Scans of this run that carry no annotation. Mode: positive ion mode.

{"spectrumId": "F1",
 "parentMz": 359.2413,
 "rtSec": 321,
 "data": [[121.1035,4],[123.1152,5],[133.1008,7],[159.0510,5],[163.1135,7],[205.0186,6],[213.1282,4],[218.1956,7],[223.1641,7],[242.1761,6],[283.1862,5],[325.0269,6],[325.2711,6],[341.1379,6],[341.2555,4],[357.1470,63],[357.2505,5],[359.2390,100]]}

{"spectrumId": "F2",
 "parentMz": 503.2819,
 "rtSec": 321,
 "data": [[79.0205,8],[119.0828,7],[121.0993,10],[133.0978,14],[159.1188,18],[168.0741,7],[169.1021,8],[183.1132,9],[201.1696,7],[221.1507,8],[229.1411,8],[231.1683,8],[247.1711,8],[248.1695,8],[307.1872,18],[338.0467,8],[385.2202,7],[418.0794,8],[427.2374,12],[428.2279,11],[435.1423,15],[458.2944,9],[473.2806,8],[485.3181,7],[495.7788,8],[501.3009,36],[501.3440,8],[503.2832,100]]}

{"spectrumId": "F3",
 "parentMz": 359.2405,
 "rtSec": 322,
 "data": [[85.1050,2],[95.0194,3],[107.0846,5],[147.1137,2],[172.9508,2],[179.1305,3],[181.1653,3],[186.9596,2],[193.9660,3],[245.1997,4],[276.2052,3],[279.2330,2],[279.8282,3],[324.2560,2],[326.0038,2],[354.2707,3],[357.1449,32],[357.2352,3],[357.2764,4],[359.2412,100]]}

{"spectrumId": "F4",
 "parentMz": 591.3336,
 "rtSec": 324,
 "data": [[89.0558,3],[97.0656,4],[114.9182,3],[118.0877,7],[119.0826,7],[128.0630,3],[129.0691,5],[133.0838,4],[147.0798,5],[163.1471,3],[172.1198,3],[199.1481,4],[203.1043,3],[227.1805,4],[241.1067,3],[273.1875,7],[295.2280,3],[355.1527,5],[415.2187,4],[435.8412,4],[455.2863,4],[475.2343,3],[485.2625,4],[519.2098,4],[563.2978,3],[588.3478,4],[588.3777,6],[591.3349,100]]}

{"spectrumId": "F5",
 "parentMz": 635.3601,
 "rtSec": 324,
 "data": [[107.0840,7],[119.0846,10],[121.0631,8],[121.1003,7],[145.1009,9],[187.1515,9],[201.1305,8],[217.1469,6],[257.1889,8],[269.2091,8],[315.2063,6],[325.2587,7],[331.1996,7],[333.2030,8],[333.2389,10],[377.2372,8],[399.2165,8],[459.2303,6],[497.2747,8],[500.2521,6],[519.2702,12],[559.2726,6],[579.2829,9],[632.4003,13],[632.4427,6],[633.2622,6],[633.3874,8],[635.3627,100]]}

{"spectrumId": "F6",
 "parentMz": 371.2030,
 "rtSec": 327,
 "data": [[81.0704,2],[109.0950,2],[141.0905,2],[147.1155,4],[174.1331,2],[213.1234,2],[219.1299,1],[240.0906,1],[247.9323,3],[253.2057,2],[258.9967,1],[271.2451,1],[277.0001,1],[293.2249,3],[325.1977,2],[329.1977,2],[337.2721,2],[345.2145,1],[346.2165,2],[351.2418,2],[355.2616,2],[369.1817,2],[371.2035,100]]}

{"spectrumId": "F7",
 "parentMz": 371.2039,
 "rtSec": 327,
 "data": [[82.1037,1],[85.1017,2],[121.0993,1],[129.0913,2],[133.0962,2],[140.0700,1],[172.0877,2],[177.1082,2],[206.1912,1],[208.0616,1],[211.1349,1],[230.1876,2],[232.2023,1],[255.1746,1],[262.2156,1],[270.0811,1],[285.9474,1],[287.1617,2],[293.0072,1],[299.1329,2],[329.1896,1],[331.1565,1],[337.2666,2],[346.2135,3],[347.1951,2],[369.2265,1],[369.2625,2],[371.2047,100]]}

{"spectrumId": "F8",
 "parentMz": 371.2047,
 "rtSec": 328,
 "data": [[105.0294,3],[131.0845,6],[133.0867,4],[133.1068,5],[134.9929,5],[135.1185,5],[151.0166,4],[151.1110,4],[163.0707,5],[169.1205,5],[173.9668,4],[183.1604,4],[260.1076,5],[264.8535,3],[292.2902,5],[323.0789,4],[327.2153,4],[328.1190,4],[328.1750,4],[338.9582,6],[345.2107,5],[345.6596,5],[346.2141,9],[353.2589,5],[355.9504,4],[367.0348,6],[369.2419,5],[371.2028,100]]}

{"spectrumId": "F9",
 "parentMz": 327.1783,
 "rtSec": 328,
 "data": [[95.0129,9],[105.0698,5],[118.0780,7],[119.0840,5],[133.0993,6],[147.0767,6],[149.0922,7],[149.1315,6],[160.0072,8],[167.1426,7],[172.0118,5],[172.1390,11],[185.0259,8],[189.1562,5],[198.1599,7],[206.1559,5],[265.1768,12],[267.8896,8],[280.2692,4],[281.2620,7],[303.1667,6],[309.1849,9],[311.0073,4],[325.1595,5],[327.1794,100]]}

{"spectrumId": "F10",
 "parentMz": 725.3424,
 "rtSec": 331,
 "data": [[129.0727,7],[157.1032,11],[159.1074,8],[169.0995,9],[183.1167,8],[201.0441,7],[225.1625,9],[310.2666,7],[321.1624,10],[371.1714,11],[376.2207,7],[425.2347,11],[504.3854,7],[539.3373,7],[546.2708,10],[560.8613,9],[567.2794,7],[605.2952,18],[607.3034,7],[621.3867,7],[645.3391,10],[665.3068,22],[666.3157,14],[667.3193,9],[692.4588,11],[722.3467,7],[723.4199,8],[725.3336,100]]}

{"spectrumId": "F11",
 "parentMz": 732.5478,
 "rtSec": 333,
 "data": [[117.0904,63],[133.0944,20],[158.1107,20],[159.1190,20],[175.1421,19],[197.0507,20],[203.1379,17],[209.1311,18],[233.1803,26],[249.1750,25],[257.1475,17],[277.2139,18],[306.9980,17],[363.2316,26],[367.1508,22],[369.1450,25],[427.2557,17],[482.2796,20],[520.0109,23],[533.3748,23],[534.2849,20],[557.3283,19],[559.1344,19],[657.3278,19],[715.5223,19],[716.5228,29],[729.3182,20],[732.5527,100]]}

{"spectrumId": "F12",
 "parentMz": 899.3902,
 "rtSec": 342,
 "data": [[76.1100,10],[133.0911,9],[167.0850,8],[170.1053,10],[177.1164,9],[197.1339,11],[208.1273,9],[265.1716,9],[277.1931,9],[278.2034,7],[337.2222,17],[339.2989,9],[395.2601,10],[397.2452,9],[471.1622,7],[477.2587,7],[517.2632,7],[526.2837,10],[637.3174,8],[659.2867,8],[683.3561,8],[819.3835,9],[820.6053,12],[839.3812,35],[840.3689,24],[882.5624,9],[897.4030,52],[899.3945,100]]}

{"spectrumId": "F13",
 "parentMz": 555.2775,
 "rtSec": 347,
 "data": [[87.0421,8],[101.0599,5],[131.0821,7],[133.1008,6],[134.0932,5],[135.0198,12],[165.1242,5],[177.1273,14],[201.1711,5],[227.1655,5],[255.1257,6],[261.1723,5],[273.2175,5],[288.1562,6],[292.6811,5],[293.1404,5],[295.1654,5],[319.2240,8],[347.1752,5],[358.2146,6],[376.2065,7],[379.1651,5],[439.2122,9],[495.2611,11],[535.3535,5],[553.2933,8],[553.3375,6],[555.2765,100]]}

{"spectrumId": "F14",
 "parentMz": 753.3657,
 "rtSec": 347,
 "data": [[129.0764,8],[145.1048,8],[159.1169,10],[185.1288,13],[191.1016,9],[295.2352,10],[313.2175,15],[374.2404,11],[374.2775,9],[385.1814,14],[395.2667,9],[453.2631,9],[573.2999,15],[575.2818,10],[633.3132,20],[634.3477,12],[635.2994,19],[674.3494,10],[693.3485,22],[694.3495,11],[695.3209,34],[696.3235,10],[749.4749,10],[750.4031,15],[750.4944,9],[751.3558,28],[751.4296,13],[753.3729,100]]}

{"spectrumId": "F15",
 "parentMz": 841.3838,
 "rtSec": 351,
 "data": [[89.0613,21],[133.0831,12],[137.0861,8],[157.0981,11],[186.0983,10],[215.1292,8],[295.1761,9],[342.2882,8],[479.2730,13],[527.3392,10],[539.2923,9],[541.2863,17],[627.0350,8],[664.8719,11],[719.3698,16],[722.3395,8],[779.3845,19],[780.3975,25],[781.3501,29],[781.3889,25],[782.3695,9],[837.5741,9],[838.4844,8],[839.1870,8],[839.3954,84],[839.4965,8],[839.5822,8],[841.3799,100]]}

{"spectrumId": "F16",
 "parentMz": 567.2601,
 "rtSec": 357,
 "data": [[81.0689,4],[103.0144,4],[144.0778,5],[165.0993,4],[166.0918,5],[221.1352,5],[232.1449,5],[269.2179,5],[279.2519,4],[295.0191,4],[296.2143,5],[393.2090,10],[406.2085,4],[407.1877,11],[433.2025,4],[439.2488,7],[445.2586,4],[449.1964,5],[451.2121,11],[467.2332,7],[478.1825,5],[479.2065,11],[490.2464,4],[520.2614,4],[549.2501,4],[565.2961,9],[565.6506,6],[567.2594,100]]}

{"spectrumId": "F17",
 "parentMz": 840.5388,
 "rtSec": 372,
 "data": [[89.0603,1],[227.1993,4],[228.2052,3],[639.3573,2],[836.5833,1],[837.5068,6],[838.0036,7],[838.5084,3],[839.0110,2],[840.5394,100]]}

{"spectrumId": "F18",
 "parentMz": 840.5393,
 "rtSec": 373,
 "data": [[227.2025,3],[228.2048,3],[639.3564,2],[836.5784,2],[837.5069,4],[837.5928,1],[837.9993,2],[838.5049,1],[840.5388,100]]}

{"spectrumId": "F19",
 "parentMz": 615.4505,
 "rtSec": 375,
 "data": [[89.0598,5],[133.0858,6],[227.2004,100],[228.2039,15],[597.4215,15],[598.4240,5],[615.4511,18]]}

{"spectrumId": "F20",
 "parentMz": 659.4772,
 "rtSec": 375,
 "data": [[89.0600,6],[133.0856,6],[227.2002,100],[228.2034,15],[641.4476,9],[659.4771,15]]}

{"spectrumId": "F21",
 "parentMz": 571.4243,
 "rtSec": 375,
 "data": [[89.0601,5],[133.0858,5],[227.2002,100],[228.2040,17],[553.3955,14],[554.3956,4],[571.4247,8]]}

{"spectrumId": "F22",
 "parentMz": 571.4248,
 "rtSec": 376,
 "data": [[89.0600,4],[133.0859,5],[227.2004,100],[228.2037,15],[553.3956,20],[554.3990,6],[571.4243,11]]}

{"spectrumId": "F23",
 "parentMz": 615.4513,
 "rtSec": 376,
 "data": [[89.0601,5],[133.0859,5],[227.2004,100],[228.2040,16],[597.4224,11],[615.4512,12]]}

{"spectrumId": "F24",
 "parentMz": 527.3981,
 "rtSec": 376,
 "data": [[227.2002,100],[228.2034,15],[509.3680,14],[510.3730,4],[527.3969,4]]}

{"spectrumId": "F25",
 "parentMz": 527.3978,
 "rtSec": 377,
 "data": [[227.2002,100],[228.2033,14],[509.3681,15]]}

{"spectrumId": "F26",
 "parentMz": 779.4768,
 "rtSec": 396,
 "data": [[133.0852,4],[148.1282,2],[151.1542,2],[173.1373,2],[175.1540,2],[211.1392,2],[221.1453,2],[227.2009,3],[228.2029,4],[229.2034,3],[267.2216,2],[305.2436,2],[325.2763,2],[434.2381,2],[483.3063,2],[495.2744,2],[593.3009,2],[601.3411,4],[645.3531,2],[661.3610,2],[721.3555,2],[723.3936,8],[735.4821,2],[775.4792,6],[775.5154,5],[776.4952,3],[777.4855,7],[779.4764,100]]}

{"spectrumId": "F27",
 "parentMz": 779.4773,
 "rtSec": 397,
 "data": [[119.0872,2],[121.1028,3],[133.0854,3],[177.1166,3],[183.1192,2],[221.1371,4],[227.1546,3],[227.2023,11],[228.2059,4],[242.2517,2],[247.1947,2],[272.1696,3],[320.1806,2],[325.2704,7],[464.2554,2],[485.2996,2],[491.2621,2],[518.3428,2],[688.3744,2],[721.3865,2],[723.3856,5],[724.3761,2],[748.9663,2],[775.5386,7],[776.4843,7],[776.5404,5],[777.4974,5],[779.4745,100]]}

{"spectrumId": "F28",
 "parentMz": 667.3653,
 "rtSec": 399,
 "data": [[159.1137,4],[227.2000,61],[228.2057,13],[243.1535,3],[247.2022,4],[285.2704,5],[307.2615,3],[325.2760,9],[331.2256,3],[359.2800,3],[367.2600,5],[427.2843,7],[428.2841,3],[487.3033,16],[488.3092,4],[489.3099,3],[545.3370,5],[547.3256,18],[548.3328,10],[605.3734,5],[607.3464,22],[608.3450,12],[651.4676,3],[664.3700,7],[664.4395,6],[665.3867,35],[665.6388,4],[667.3649,100]]}

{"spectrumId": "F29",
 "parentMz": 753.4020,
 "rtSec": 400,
 "data": [[89.0574,6],[147.1197,6],[159.1195,6],[263.2375,6],[307.2592,9],[325.2731,16],[326.2743,4],[453.2992,6],[454.2960,7],[513.3171,12],[514.3235,4],[571.3682,5],[573.3408,16],[574.3439,5],[633.3586,16],[691.4049,7],[692.4036,7],[693.3835,35],[694.3925,9],[721.5182,4],[749.4133,9],[749.4688,37],[750.4097,7],[750.4691,53],[751.4248,24],[751.4669,22],[751.5168,9],[753.4019,100]]}

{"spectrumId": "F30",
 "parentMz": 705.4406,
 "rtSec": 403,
 "data": [[95.0756,1],[133.0858,2],[133.1040,1],[144.0806,1],[178.1252,2],[199.1229,1],[203.0317,1],[210.1211,1],[227.2007,3],[228.2062,4],[269.1485,1],[271.1596,2],[285.2560,1],[307.2307,1],[323.8938,2],[347.1641,1],[352.7426,1],[359.7313,1],[404.2373,1],[505.2671,1],[525.3389,1],[526.3169,1],[645.4244,1],[679.3699,1],[702.5056,2],[702.9523,2],[703.4336,2],[705.4402,100]]}

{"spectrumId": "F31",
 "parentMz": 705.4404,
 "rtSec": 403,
 "data": [[89.0586,3],[95.0843,2],[124.0810,2],[133.0861,4],[145.0990,2],[151.1120,2],[165.0901,2],[177.1148,5],[184.0711,3],[185.1353,2],[205.1181,2],[221.1386,2],[222.1491,1],[227.1995,3],[228.2078,4],[291.2318,2],[411.9595,1],[432.9715,2],[503.3062,2],[507.2666,2],[647.3708,2],[665.6530,1],[679.2086,2],[701.4480,1],[702.4841,3],[703.5341,2],[703.8957,2],[705.4399,100]]}

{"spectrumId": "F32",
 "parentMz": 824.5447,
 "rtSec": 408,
 "data": [[255.2309,2],[256.2348,2],[595.3264,2],[820.5917,2],[824.5435,100]]}

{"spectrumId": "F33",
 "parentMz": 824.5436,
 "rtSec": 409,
 "data": [[255.2339,2],[256.2364,1],[595.3294,2],[820.5868,2],[821.5937,1],[824.5428,100]]}

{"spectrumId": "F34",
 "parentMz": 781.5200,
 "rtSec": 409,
 "data": [[779.5143,100],[781.5212,10]]}

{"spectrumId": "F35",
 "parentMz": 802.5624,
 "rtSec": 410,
 "data": [[89.0602,5],[133.0855,6],[177.1116,4],[255.2316,100],[256.2337,17],[802.5616,7]]}

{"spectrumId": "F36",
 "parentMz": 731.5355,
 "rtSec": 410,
 "data": [[89.0598,6],[133.0858,6],[255.2314,100],[256.2350,18],[713.5031,10],[731.5337,26]]}

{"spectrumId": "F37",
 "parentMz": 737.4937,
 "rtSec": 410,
 "data": [[735.4874,100],[737.4947,11]]}

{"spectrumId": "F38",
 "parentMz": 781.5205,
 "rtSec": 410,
 "data": [[779.5138,100],[781.5198,11]]}

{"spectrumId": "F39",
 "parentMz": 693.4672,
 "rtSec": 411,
 "data": [[691.4614,100],[693.4673,10]]}

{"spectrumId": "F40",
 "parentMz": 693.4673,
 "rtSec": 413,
 "data": [[691.4610,100],[693.4665,10]]}

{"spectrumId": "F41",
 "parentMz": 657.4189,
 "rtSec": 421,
 "data": [[89.0572,2],[99.0255,1],[131.0797,1],[133.0835,2],[145.1028,2],[199.1296,4],[200.1346,2],[215.1290,3],[219.1134,1],[221.1206,1],[221.1460,2],[227.1982,4],[275.2236,1],[339.2472,3],[340.2533,2],[424.7566,2],[437.8513,2],[453.3037,1],[503.2803,6],[519.2793,2],[538.3644,3],[597.4166,1],[601.3926,2],[654.4167,2],[655.0592,1],[655.3608,2],[655.6983,1],[657.4196,100]]}

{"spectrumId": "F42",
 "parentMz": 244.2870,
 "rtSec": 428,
 "data": [[85.1018,16],[95.0520,21],[155.1772,12],[157.0688,18],[216.9159,22],[242.2867,100],[244.2885,51]]}

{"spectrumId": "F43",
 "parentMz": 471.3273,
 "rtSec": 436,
 "data": [[115.0503,3],[121.1027,3],[123.1156,4],[177.0996,3],[299.2580,3],[301.2157,4],[317.2428,3],[369.3490,4],[371.2463,6],[387.1313,5],[401.3571,4],[468.3555,4],[468.3908,5],[469.3167,9],[471.3264,100]]}

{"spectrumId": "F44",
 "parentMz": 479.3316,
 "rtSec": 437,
 "data": [[85.9480,6],[113.1320,5],[125.1138,7],[133.0824,6],[147.1205,5],[177.1074,4],[225.9065,5],[239.7671,5],[239.9930,8],[240.0660,7],[269.2332,7],[283.2607,7],[285.2829,14],[357.2246,7],[359.2906,6],[363.1727,5],[371.1543,5],[383.2051,5],[459.1891,7],[463.3591,5],[464.3684,6],[475.5043,4],[476.4182,4],[477.2872,7],[477.3230,7],[479.3357,100]]}

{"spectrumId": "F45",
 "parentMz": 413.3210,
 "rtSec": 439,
 "data": [[109.0960,5],[145.0983,4],[147.1136,4],[151.1460,6],[183.1822,7],[190.9033,5],[214.1618,5],[232.1538,6],[232.1813,6],[244.1494,5],[307.2609,14],[308.2567,6],[315.0565,5],[355.2945,5],[411.3164,4],[413.3234,100]]}

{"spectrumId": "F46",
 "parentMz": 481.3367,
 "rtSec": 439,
 "data": [[85.1023,4],[87.0456,18],[89.0594,18],[95.0881,5],[133.0843,20],[155.0979,5],[177.1124,34],[283.2612,100],[284.2667,19],[327.1994,5],[479.3475,14]]}

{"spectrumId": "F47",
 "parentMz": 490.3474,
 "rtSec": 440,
 "data": [[89.0572,5],[133.0858,10],[144.0764,14],[177.1120,4],[210.1346,5],[281.2496,4],[283.2618,100],[284.2674,27],[307.2244,5],[488.2993,16]]}

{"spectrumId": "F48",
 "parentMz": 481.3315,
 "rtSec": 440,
 "data": [[89.0607,18],[133.0848,15],[177.1136,7],[221.1397,5],[283.2612,100],[284.2659,17]]}

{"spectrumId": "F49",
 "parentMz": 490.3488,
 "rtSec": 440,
 "data": [[89.0609,8],[109.1013,5],[131.0684,6],[133.0875,6],[175.0907,4],[177.1127,14],[255.2317,11],[281.2448,5],[283.2625,100],[284.2662,26],[377.2115,7],[488.3008,13]]}

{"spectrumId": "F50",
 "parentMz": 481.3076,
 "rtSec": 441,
 "data": [[87.0433,3],[89.0595,10],[133.0868,15],[177.1114,7],[221.1398,4],[283.2627,65],[284.2654,13],[481.3055,100]]}

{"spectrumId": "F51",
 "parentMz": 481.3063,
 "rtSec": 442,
 "data": [[89.0602,3],[133.0842,6],[177.1128,3],[221.1371,3],[239.2367,4],[283.2624,39],[284.2690,10],[481.3068,100]]}

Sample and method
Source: Homo sapiens
Mass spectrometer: maXis impact HD
Extract: 90% ethanol-water
Material: stool (fecal swab)
Method: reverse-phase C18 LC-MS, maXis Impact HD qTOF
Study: American Gut Phase 1 - Metabolomics
